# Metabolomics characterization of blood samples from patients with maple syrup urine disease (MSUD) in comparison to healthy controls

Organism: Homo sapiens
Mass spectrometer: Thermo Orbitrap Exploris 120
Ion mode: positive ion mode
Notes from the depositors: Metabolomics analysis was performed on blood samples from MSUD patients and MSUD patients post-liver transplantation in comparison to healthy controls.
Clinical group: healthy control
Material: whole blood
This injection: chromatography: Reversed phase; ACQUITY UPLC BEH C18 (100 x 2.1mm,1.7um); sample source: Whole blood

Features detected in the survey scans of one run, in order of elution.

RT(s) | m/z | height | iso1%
229 | 779.793 | 8.6e5 | -
229 | 347.013 | 6.4e5 | -
229 | 779.337 | 6.3e5 | -
229 | 322.489 | 1.4e5 | -
229 | 933.001 | 1.4e5 | -
229 | 876.272 | 1.1e5 | -
229 | 796.612 | 1.1e5 | -
230 | 714.894 | 7.4e5 | -
230 | 344.014 | 3.8e5 | -
230 | 714.727 | 1.1e6 | -
230 | 952.522 | 6.5e5 | -
230 | 952.189 | 2.1e5 | -
230 | 309.022 | 1.1e5 | -
230 | 100.011 | 1.4e6 | -
230 | 660.211 | 1.5e5 | -
230 | 932.942 | 1.2e5 | -
230 | 857.070 | 2.7e5 | -
230 | 116.962 | 1.5e5 | -
230 | 876.373 | 1.2e5 | -
231 | 779.519 | 1.2e6 | -
231 | 714.643 | 1.0e6 | -
231 | 659.902 | 4.8e5 | -
231 | 659.671 | 4.0e5 | -
231 | 91.006 | 2.8e5 | -
231 | 933.060 | 2.3e5 | -
231 | 301.976 | 1.7e5 | -
231 | 659.594 | 2.9e5 | -
231 | 932.883 | 1.1e5 | -
231 | 780.157 | 1.7e5 | -
231 | 933.119 | 1.1e5 | -
231 | 705.139 | 1.1e5 | -
231 | 227.983 | 1.0e5 | -
231 | 952.634 | 6.2e5 | -
232 | 953.191 | 1.5e5 | -
232 | 137.988 | 1.3e5 | -
232 | 779.610 | 1.2e6 | -
232 | 779.701 | 9.7e5 | -
232 | 714.560 | 8.6e5 | -
232 | 659.979 | 3.5e5 | -
232 | 110.522 | 2.8e5 | -
